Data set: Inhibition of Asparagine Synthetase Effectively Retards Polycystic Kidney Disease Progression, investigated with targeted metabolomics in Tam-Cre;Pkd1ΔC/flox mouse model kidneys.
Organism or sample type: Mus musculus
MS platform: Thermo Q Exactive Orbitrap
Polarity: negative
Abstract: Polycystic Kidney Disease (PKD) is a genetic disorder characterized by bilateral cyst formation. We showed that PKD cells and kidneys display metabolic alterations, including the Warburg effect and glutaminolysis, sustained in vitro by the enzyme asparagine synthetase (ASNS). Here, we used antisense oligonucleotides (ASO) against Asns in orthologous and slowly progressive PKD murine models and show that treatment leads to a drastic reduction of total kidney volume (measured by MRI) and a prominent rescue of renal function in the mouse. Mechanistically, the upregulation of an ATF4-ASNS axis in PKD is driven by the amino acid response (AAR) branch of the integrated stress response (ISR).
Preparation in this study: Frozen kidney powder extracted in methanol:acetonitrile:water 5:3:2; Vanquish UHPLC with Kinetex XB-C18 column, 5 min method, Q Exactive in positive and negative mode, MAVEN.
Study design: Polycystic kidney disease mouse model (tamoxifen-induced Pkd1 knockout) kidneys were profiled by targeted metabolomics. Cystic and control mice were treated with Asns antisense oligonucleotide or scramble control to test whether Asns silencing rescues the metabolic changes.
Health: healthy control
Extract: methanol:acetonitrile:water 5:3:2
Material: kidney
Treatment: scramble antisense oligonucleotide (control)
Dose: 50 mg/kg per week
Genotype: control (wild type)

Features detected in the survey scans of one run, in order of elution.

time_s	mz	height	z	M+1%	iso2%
103	92.025	1.2e5	-	-	-
103	95.025	9.7e4	-	-	-
103	391.571	6.9e4	-	-	-
104	182.825	5.8e4	-	-	-
104	187.010	1.3e5	1	14	14
104	201.025	9.2e4	-	-	-
104	140.919	8.5e4	-	-	-
104	267.036	5.3e5	1	8	-
104	180.842	4.6e5	-	-	-
104	178.844	4.4e5	-	-	-
104	74.025	2.6e5	-	-	-
104	97.041	1.8e5	-	-	-
104	221.958	1.4e5	-	-	-
104	121.030	1.3e5	-	-	-
104	142.917	7.9e4	-	-	-
104	66.010	6.9e4	-	-	-
104	249.025	6.1e4	-	-	-
104	378.885	6.0e4	-	-	-
104	176.970	5.9e4	-	-	-
104	536.722	5.2e5	-	-	-
104	556.721	5.1e5	1	17	88
104	916.598	4.7e5	-	-	-
104	914.600	3.7e5	-	-	-
104	918.596	3.4e5	-	-	-
104	524.784	2.8e5	-	-	-
104	115.051	2.7e5	1	5	-
104	526.781	2.7e5	1	11	35
104	519.792	2.7e5	-	-	-
104	521.790	2.6e5	-	-	-
104	560.717	1.9e5	1	25	-
104	554.724	1.8e5	-	-	-
104	86.025	1.6e5	-	-	-
104	534.724	1.5e5	-	-	-
104	251.041	1.5e5	-	-	-
104	912.602	1.4e5	-	-	-
104	542.716	1.4e5	-	-	-
104	410.876	1.2e5	-	-	-
104	517.794	1.1e5	-	-	-
104	494.771	1.0e5	-	-	-
104	523.788	1.0e5	-	-	-
